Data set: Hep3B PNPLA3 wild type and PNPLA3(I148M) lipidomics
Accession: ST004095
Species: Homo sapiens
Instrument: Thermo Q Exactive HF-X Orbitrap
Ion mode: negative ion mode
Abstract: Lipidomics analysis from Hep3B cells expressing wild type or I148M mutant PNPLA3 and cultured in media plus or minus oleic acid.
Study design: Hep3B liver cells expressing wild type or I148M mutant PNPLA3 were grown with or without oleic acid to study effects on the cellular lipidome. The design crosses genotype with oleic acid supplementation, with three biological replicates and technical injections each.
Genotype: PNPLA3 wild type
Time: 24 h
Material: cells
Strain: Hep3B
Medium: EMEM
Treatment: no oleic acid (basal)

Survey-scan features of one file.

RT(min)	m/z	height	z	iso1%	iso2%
0.86	316.9476	1.2e6	1	6	-
0.86	384.9352	5.3e5	1	7	-
0.88	328.9793	4.4e5	1	13	9
0.89	244.9078	4.1e5	1	8	100
0.94	429.0798	7.8e5	1	30	3
0.94	227.0710	5.5e5	1	14	-
0.96	411.1600	5.5e5	1	27	-
0.99	305.1182	1.0e6	1	21	-
1.08	433.1402	9.7e5	1	25	5
1.08	325.1443	4.4e5	-	-	-
1.14	265.1479	1.7e6	1	13	4
1.27	309.1741	4.7e5	1	14	-
1.32	311.1686	6.8e5	1	18	4
1.33	265.1478	1.5e6	1	12	5
1.35	433.1402	7.1e5	1	26	4
1.52	309.1740	5.6e5	1	14	-
1.60	555.2725	7.7e5	1	29	7
1.74	512.2991	4.4e5	1	24	4
1.79	293.1792	4.6e5	1	15	5
1.87	538.3149	6.1e5	1	29	5
1.91	500.2782	1.0e6	1	29	5
2.22	509.2882	1.1e6	1	28	6
2.29	231.9313	4.3e5	-	-	-
2.46	473.2822	4.9e5	1	30	5
2.56	608.3177	4.1e5	-	-	-
2.57	540.3304	2.3e7	1	29	6
2.58	480.3092	2.8e6	1	24	5
2.62	452.2780	1.5e7	1	24	4
2.72	573.3898	1.3e7	1	32	6
2.72	566.3460	3.3e6	1	33	7
2.72	513.3686	1.1e6	1	28	5
2.72	572.3837	9.1e5	-	-	-
2.77	485.3374	6.9e6	1	25	4
2.78	478.2935	5.6e6	1	28	3
2.78	484.3312	4.2e5	-	-	-
3.21	554.3461	6.2e5	1	29	6
3.97	508.3403	1.8e6	1	31	-
3.99	568.3617	1.9e7	1	33	7
3.99	636.3494	4.1e5	1	29	-
4.05	480.3093	1.8e7	1	26	4
